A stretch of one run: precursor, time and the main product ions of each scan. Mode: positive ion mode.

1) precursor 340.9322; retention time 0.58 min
90.9772|1.00
172.0394|0.04
182.0788|0.24
204.9571|0.41
228.0563|0.05
272.9439|0.12
332.6716|0.04

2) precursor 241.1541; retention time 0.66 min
122.0596|0.02
163.1227|0.10
164.1068|0.10
179.0013|0.02
182.1172|0.03
196.0635|0.12
196.0772|0.07
196.0939|0.05
206.1287|0.08
223.1542|0.11
241.1543|1.00

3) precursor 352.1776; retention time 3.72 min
79.0549|0.67
81.0340|0.40
81.0703|0.86
91.0547|0.66
93.0704|0.49
95.0495|0.72
105.0703|0.54
109.0650|0.73
115.0545|0.41
117.0701|0.54
128.0623|0.53
129.0701|0.85
131.0856|0.43
133.0650|0.49
141.0701|0.74
143.0855|0.39
145.0646|0.64
155.0856|1.00
157.0652|0.64
159.0805|0.59
167.0858|0.50
169.0648|0.43
169.1012|0.48
171.0806|0.50
173.0966|0.37
175.0757|0.40
179.0854|0.69
183.0815|0.72
183.1171|0.45
197.0960|0.47
215.0699|0.39
227.0703|0.53
239.1068|0.50
257.1176|0.48
299.1279|0.53
317.1375|0.65

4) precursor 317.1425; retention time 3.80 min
81.0708|0.03
91.0548|0.04
95.0499|0.03
106.0659|0.04
109.0654|0.05
122.0607|0.03
125.0241|0.03
129.0705|0.04
132.0816|0.04
134.0600|0.05
135.0687|0.03
136.0758|0.23
141.0705|0.03
143.0864|0.03
147.0441|0.07
148.0758|0.90
155.0861|0.04
157.0656|0.04
165.0707|0.03
166.0865|0.87
171.0809|0.03
174.0914|0.15
175.0393|0.04
176.0703|0.07
194.0813|1.00
197.0973|0.03
199.0767|0.03
211.1109|0.05
227.0713|0.04
229.1353|0.10
239.1086|0.04
257.1281|0.03
271.1448|0.21
289.1540|0.03
299.1376|0.15
317.1395|0.12

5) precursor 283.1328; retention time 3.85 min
95.0497|0.07
95.0864|0.09
109.0655|0.06
117.0711|0.07
129.0706|0.08
135.0806|0.07
141.0702|0.08
143.0860|0.10
145.0652|0.06
155.0860|0.09
157.1025|0.07
159.0812|0.13
165.0709|0.15
167.0872|0.15
179.0858|0.10
180.0945|0.07
181.1010|0.22
185.0974|0.16
193.1019|0.10
195.1178|0.20
197.0978|0.08
204.0950|0.08
205.1022|0.13
208.0885|0.07
209.0970|0.09
211.1120|0.09
219.1175|0.13
223.1123|0.48
229.1021|0.07
237.1282|0.22
239.1079|0.18
241.1221|0.28
247.1109|0.08
255.1387|0.21
265.1230|0.35
283.1313|1.00

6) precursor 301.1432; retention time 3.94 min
79.0552|0.20
91.0550|0.36
95.0500|0.22
105.0709|0.18
111.0812|0.18
117.0707|0.21
128.0627|0.19
129.0702|0.27
131.0856|0.25
141.0698|0.27
143.0857|0.30
145.0655|0.23
145.1020|0.18
147.0437|0.28
149.0596|0.29
155.0860|0.23
165.0710|0.23
167.0854|0.39
169.1012|0.32
171.0807|0.28
177.0553|0.17
179.0853|0.31
181.1015|0.35
185.0959|0.24
193.1023|0.23
195.1171|0.37
197.0976|0.24
211.1124|0.18
223.1114|0.26
237.1283|0.19
239.1063|0.46
241.1225|0.44
255.1371|0.31
265.1232|0.18
283.1326|0.47
301.1424|1.00

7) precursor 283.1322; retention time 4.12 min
79.0549|0.08
91.0549|0.17
93.0704|0.10
95.0498|0.12
109.0652|0.12
117.0702|0.13
129.0703|0.10
141.0700|0.14
143.0859|0.11
145.0649|0.08
147.0443|0.18
153.0704|0.11
157.0651|0.08
157.1014|0.07
165.0697|0.21
166.0781|0.12
167.0852|0.24
169.1016|0.08
181.0654|0.07
181.1012|0.21
183.0806|0.28
185.0965|0.12
187.0751|0.07
195.0808|0.15
195.1170|0.22
205.1019|0.10
208.0884|0.08
209.0961|0.13
213.1277|0.10
223.1121|0.39
227.1072|0.13
237.1283|0.23
241.1220|0.21
255.1392|0.24
265.1223|0.18
283.1307|1.00

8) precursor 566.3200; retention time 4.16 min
81.0347|0.02
81.0707|0.02
95.0864|0.03
104.1079|0.05
111.0446|0.07
127.0398|0.04
137.0598|0.37
147.1179|0.02
149.0965|0.02
161.0973|0.03
163.1130|0.03
184.0745|0.07
203.1795|0.08
231.1753|0.10
241.1589|0.03
249.1843|0.14
277.1800|1.00
295.1908|0.17
351.2166|0.47
369.2267|0.03
421.2235|0.16
439.2351|0.05

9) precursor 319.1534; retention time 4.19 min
79.0549|0.21
91.0548|0.39
93.0705|0.24
95.0499|0.24
97.0290|0.32
105.0705|0.37
109.0654|0.23
117.0703|0.35
119.0857|0.29
125.0238|0.43
128.0627|0.21
129.0703|0.58
131.0857|0.32
133.0653|0.26
133.1018|0.25
141.0702|0.37
143.0856|0.42
145.0653|0.26
145.1018|0.23
147.0807|0.22
155.0858|0.25
157.0653|0.21
165.0705|0.22
167.0861|0.26
169.1016|0.31
171.0802|0.29
175.0759|0.22
181.1011|0.28
187.0762|0.21
195.1178|0.28
199.1122|0.21
241.1228|0.28
259.1340|0.27
283.1332|0.27
301.1427|0.45
319.1529|1.00

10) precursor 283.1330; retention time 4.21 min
79.0548|0.10
81.0706|0.13
91.0549|0.18
93.0702|0.11
105.0706|0.15
109.0654|0.10
117.0704|0.10
128.0625|0.11
129.0703|0.17
131.0858|0.21
141.0702|0.14
143.0859|0.18
145.0652|0.10
147.0804|0.12
153.0702|0.14
155.0856|0.10
159.0809|0.11
165.0696|0.23
166.0784|0.18
167.0860|0.32
180.0937|0.13
181.1010|0.26
183.0814|0.14
185.0965|0.16
195.0812|0.19
195.1167|0.28
205.1018|0.12
208.0889|0.12
209.0966|0.17
213.0909|0.10
223.1124|0.42
237.1284|0.15
241.1231|0.22
255.1380|0.19
265.1215|0.21
283.1315|1.00

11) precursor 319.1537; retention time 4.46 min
81.0706|0.17
83.0862|1.00
85.0655|0.25
91.0547|0.31
93.0704|0.24
101.0238|0.14
105.0704|0.17
107.0860|0.16
109.0653|0.17
109.1016|0.13
111.0808|0.59
115.0390|0.13
117.0704|0.17
125.0233|0.23
129.0704|0.16
129.0912|0.17
131.0862|0.18
133.0649|0.41
141.0701|0.12
143.0858|0.11
145.0650|0.17
147.0442|0.93
147.0806|0.11
157.0656|0.11
157.1015|0.15
159.0810|0.14
161.0957|0.10
165.1278|0.13
175.0388|0.33
185.0972|0.11
201.1281|0.13
203.0707|0.13
203.1071|0.19
283.1327|0.11
301.1441|0.52
319.1529|0.90

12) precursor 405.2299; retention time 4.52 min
130.1360|0.02
140.0818|0.02
215.7790|0.02
248.0049|0.03
289.1428|0.03
304.7144|0.02
328.0164|0.08
345.1659|0.02
387.1808|0.05
391.6545|0.02
405.2292|1.00

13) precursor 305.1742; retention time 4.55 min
79.0551|0.27
81.0706|0.24
91.0549|0.54
93.0705|0.25
95.0498|0.16
105.0704|0.34
107.0495|0.13
109.0655|0.15
111.0446|0.18
117.0704|0.48
119.0858|0.27
121.0652|0.13
125.0239|0.17
128.0625|0.17
129.0701|0.48
131.0858|0.29
133.0650|0.15
133.1014|0.15
137.0599|0.16
141.0700|0.28
143.0858|0.44
145.0649|0.19
145.1014|0.25
147.0807|0.23
149.0605|0.36
155.0857|0.37
157.0652|0.14
157.1015|0.20
159.0805|0.16
165.0705|0.13
167.0860|0.23
185.0969|0.16
189.0911|0.19
259.1697|0.16
287.1625|0.36
305.1733|1.00

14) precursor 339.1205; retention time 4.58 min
79.0551|0.03
81.0705|0.03
93.0704|0.03
95.0860|0.02
105.0705|0.03
107.0858|0.03
109.1015|0.03
113.0606|0.03
115.0394|0.03
119.0858|0.03
121.0996|0.02
124.8635|0.02
125.0232|0.05
135.0801|0.03
135.1174|0.03
159.0800|0.02
219.0670|0.03
303.1587|0.04
321.1693|0.05
339.1201|1.00

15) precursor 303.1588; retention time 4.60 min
79.0549|0.16
81.0706|0.12
91.0549|0.45
93.0703|0.30
95.0496|0.12
95.0862|0.28
105.0705|0.27
107.0496|0.12
109.0651|0.13
117.0704|0.20
119.0497|0.12
119.0861|0.18
125.0239|0.22
129.0702|0.24
131.0860|0.26
141.0700|0.19
143.0858|0.19
145.0656|0.23
145.1016|0.15
147.0441|1.00
147.0804|0.15
155.0857|0.22
157.1016|0.13
159.0808|0.12
169.1014|0.19
171.0809|0.13
173.0969|0.14
175.0392|0.42
183.1169|0.16
187.1121|0.13
197.1327|0.13
215.1436|0.12
243.1378|0.15
257.1540|0.15
285.1488|0.28
303.1573|0.65

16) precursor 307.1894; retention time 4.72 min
79.0548|0.16
81.0705|0.22
90.9772|0.12
91.0546|0.09
93.0704|0.13
95.0498|0.11
95.0861|0.14
99.0813|0.10
101.0238|0.08
105.0705|0.15
107.0496|0.08
107.0861|0.12
109.0653|0.11
109.1016|0.24
117.0701|0.09
121.0287|0.11
121.0651|0.08
121.1018|0.10
123.0445|0.07
125.0968|0.08
131.0860|0.19
133.1013|0.09
135.0809|0.08
135.1171|0.09
137.0602|0.18
145.1013|0.08
149.0600|0.16
163.1125|0.08
165.1275|0.08
173.0964|0.11
175.0753|0.10
201.1646|0.07
255.8812|0.09
271.1686|0.12
289.1799|0.24
307.1890|1.00

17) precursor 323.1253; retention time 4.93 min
76.0780|0.04
79.0549|0.06
81.0343|0.04
81.0705|0.09
83.0497|0.05
93.0703|0.10
95.0495|0.06
95.0860|0.10
109.0653|0.10
109.1013|0.06
111.0809|0.05
111.1173|0.05
123.1172|0.05
139.0751|0.05
149.0601|0.17
207.1028|0.05
224.8566|0.05
305.1757|0.11
323.1241|1.00

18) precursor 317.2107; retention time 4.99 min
79.0549|0.09
81.0342|0.07
81.0704|0.19
83.0500|0.08
91.0549|0.07
93.0707|0.13
95.0497|0.10
95.0861|0.11
105.0705|0.11
107.0498|0.07
107.0855|0.08
109.0654|0.13
109.1018|0.07
117.0703|0.09
119.0860|0.08
123.0809|0.07
129.0704|0.10
131.0858|0.11
133.0650|0.09
135.0807|0.09
137.0964|0.15
141.0704|0.07
143.0856|0.08
145.1014|0.09
147.0808|0.13
155.0856|0.06
157.1012|0.06
159.0808|0.07
169.1016|0.12
183.1171|0.09
185.1320|0.06
189.1274|0.09
215.1442|0.07
231.1353|0.07
299.1994|0.10
317.2096|1.00

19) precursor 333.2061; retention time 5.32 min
79.0548|0.09
81.0704|0.14
87.0448|0.11
91.0549|0.16
93.0705|0.13
95.0861|0.13
99.0809|0.12
105.0706|0.17
107.0492|0.15
107.0859|0.09
115.0396|0.26
117.0703|0.09
119.0857|0.15
123.0808|0.15
129.0557|0.11
129.0701|0.12
131.0859|0.14
133.0649|0.13
133.1024|0.11
149.0604|0.10
151.1126|0.11
159.0809|0.15
165.1275|0.13
171.1175|0.17
173.0966|0.10
177.0919|0.09
189.1633|0.09
191.1071|0.16
199.1115|0.10
201.0919|0.09
217.1227|0.19
219.1378|0.13
231.1381|0.17
297.1839|0.09
315.1956|0.24
333.2041|1.00

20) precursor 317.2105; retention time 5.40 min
79.0549|0.28
81.0705|0.16
87.0447|0.46
91.0546|0.20
93.0704|0.29
95.0496|0.11
95.0859|0.21
97.0655|0.14
105.0702|0.19
107.0496|0.41
107.0860|0.14
109.1018|0.12
115.0397|0.20
117.0704|0.31
119.0861|0.14
121.0650|0.31
121.1017|0.17
129.0700|0.12
131.0858|0.30
133.0652|0.12
133.1018|0.11
135.0806|0.09
143.0858|0.12
145.1012|0.15
147.0808|0.16
155.0859|0.14
159.0804|0.25
167.0706|0.38
169.1019|0.11
187.0759|0.13
187.1482|0.22
189.0916|0.09
193.0862|0.13
271.2058|0.10
299.2002|0.33
317.2096|1.00

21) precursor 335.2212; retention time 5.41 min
79.0549|0.21
81.0706|0.14
87.0445|0.21
91.0549|0.13
93.0705|0.18
95.0498|0.07
95.0861|0.09
97.0652|0.19
105.0704|0.14
107.0498|0.14
107.0860|0.09
111.1174|0.06
113.0600|0.09
115.0394|0.22
117.0702|0.15
119.0861|0.14
121.0652|0.10
121.1015|0.11
125.0600|0.05
131.0860|0.14
133.1014|0.06
135.0806|0.12
145.1013|0.07
149.0963|0.14
159.0810|0.10
161.0966|0.07
163.0757|0.10
167.0702|0.08
177.0911|0.15
179.1071|0.06
187.0755|0.06
187.1480|0.09
219.1374|0.07
299.1996|0.08
317.2121|0.20
335.2192|1.00

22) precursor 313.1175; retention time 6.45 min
81.0705|0.05
95.0866|0.04
180.0163|0.12
243.0402|0.04
300.8531|0.04
308.0345|0.04
313.1175|1.00

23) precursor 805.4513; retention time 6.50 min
145.0165|0.02
311.1019|0.21
313.1175|1.00
380.3173|0.03
515.3198|0.65
537.3066|0.03

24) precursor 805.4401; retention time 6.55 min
95.0868|0.02
116.0710|0.03
301.7073|0.03
311.1021|0.33
313.1179|1.00
380.3162|0.03
452.7285|0.02
515.3195|0.19

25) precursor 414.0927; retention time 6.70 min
83.8930|0.04
111.0448|0.06
137.0599|0.38
163.9153|0.04
220.7571|0.04
221.1902|0.05
231.1745|0.07
249.1856|0.08
277.1797|0.61
295.1905|0.11
353.8868|0.04
383.2188|0.04
414.0923|1.00

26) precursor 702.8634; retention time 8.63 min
77.0459|0.03
90.9772|0.43
158.9642|0.56
226.9514|1.00
294.9386|0.05
308.1805|0.02
308.2110|0.02
362.9272|0.20
367.1706|0.02
435.9709|0.02

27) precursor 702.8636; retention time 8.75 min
90.9772|0.37
158.9642|0.48
226.9516|1.00
294.9381|0.05
362.9257|0.21
430.9141|0.03

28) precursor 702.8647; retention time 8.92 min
90.9772|0.44
158.9642|0.47
226.9517|1.00
294.9397|0.04
362.9264|0.18
430.9128|0.05

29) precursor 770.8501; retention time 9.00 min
90.9772|0.38
158.9642|0.54
219.9771|0.02
226.2436|0.02
226.9515|1.00
294.9408|0.04
308.1661|0.03
362.9263|0.22
430.9160|0.10
440.2892|0.02

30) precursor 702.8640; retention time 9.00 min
90.9772|0.36
158.9642|0.51
226.9515|1.00
294.9389|0.04
362.9263|0.17
430.9124|0.06

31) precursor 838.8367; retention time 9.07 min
90.9771|0.27
158.9641|0.39
226.9515|1.00
294.9381|0.04
362.9257|0.23
427.3162|0.02
430.9135|0.17
449.4153|0.02

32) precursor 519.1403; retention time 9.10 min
91.0580|0.16
114.0739|0.03
149.0451|0.25
167.0555|0.28
221.0856|0.03
223.0653|0.04
225.0437|0.05
239.0969|0.05
266.9997|0.03
281.0511|0.20
283.0308|0.10
299.0617|1.00
344.9759|0.20
359.0288|0.10
367.9932|0.02
415.0361|0.08

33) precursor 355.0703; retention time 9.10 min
75.0266|0.06
82.9456|0.17
90.9773|0.19
91.0579|0.75
95.0162|0.09
107.8850|0.05
114.0740|0.10
132.0928|0.07
189.1664|0.05
222.7713|0.05
262.1756|0.06
268.9794|0.19
285.0097|1.00
303.0202|0.07
308.9002|0.19
355.0701|0.77

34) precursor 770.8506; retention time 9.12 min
90.9772|0.34
158.9642|0.46
226.9516|1.00
301.2988|0.02
362.9253|0.16
430.9130|0.10

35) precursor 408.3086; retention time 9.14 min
81.0192|0.94
94.0269|0.39
95.0347|0.05
108.0426|0.13
122.0583|0.07
136.0735|0.14
137.0812|0.04
150.0891|0.23
164.1049|0.18
178.1200|0.19
192.1355|0.15
206.1511|0.22
220.1672|0.07
221.1752|0.30
236.1624|0.09
248.1629|0.08
250.1777|1.00
266.1714|0.19
329.3405|0.03
369.8576|0.04
401.1671|0.03

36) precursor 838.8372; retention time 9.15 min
90.9772|0.26
158.9642|0.44
226.9515|1.00
294.9399|0.06
362.9262|0.23
430.9137|0.19
498.9060|0.02

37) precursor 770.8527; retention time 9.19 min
90.9772|0.35
124.0688|0.02
158.9641|0.43
212.8523|0.02
226.9514|1.00
294.9393|0.03
299.3057|0.02
362.9261|0.16
367.0836|0.02
430.9152|0.07
435.0697|0.02
483.0410|0.02
761.8064|0.02

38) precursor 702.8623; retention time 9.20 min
90.9772|0.46
158.9641|0.53
226.9515|1.00
294.9393|0.05
308.1629|0.02
308.1927|0.02
362.9261|0.18
430.9142|0.06

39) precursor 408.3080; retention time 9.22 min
81.0191|1.00
94.0268|0.42
108.0424|0.11
122.0581|0.09
127.0072|0.04
136.0738|0.16
150.0889|0.17
164.1051|0.21
178.1201|0.20
192.1366|0.17
206.1521|0.16
220.1667|0.05
221.1754|0.31
236.1620|0.13
248.1623|0.13
250.1777|0.99
266.1734|0.22
308.1399|0.04

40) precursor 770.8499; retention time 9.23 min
90.9772|0.32
158.9642|0.50
226.9515|1.00
294.9409|0.05
308.1719|0.03
362.9261|0.22
430.9142|0.11
636.9525|0.02

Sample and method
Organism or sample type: Stachytarpheta cayennensis
Acquired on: Q Exactive
Extract: methanol-water (4:1)
Material: plant
Latitude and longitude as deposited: 21.64 N, 158.07 W
Method: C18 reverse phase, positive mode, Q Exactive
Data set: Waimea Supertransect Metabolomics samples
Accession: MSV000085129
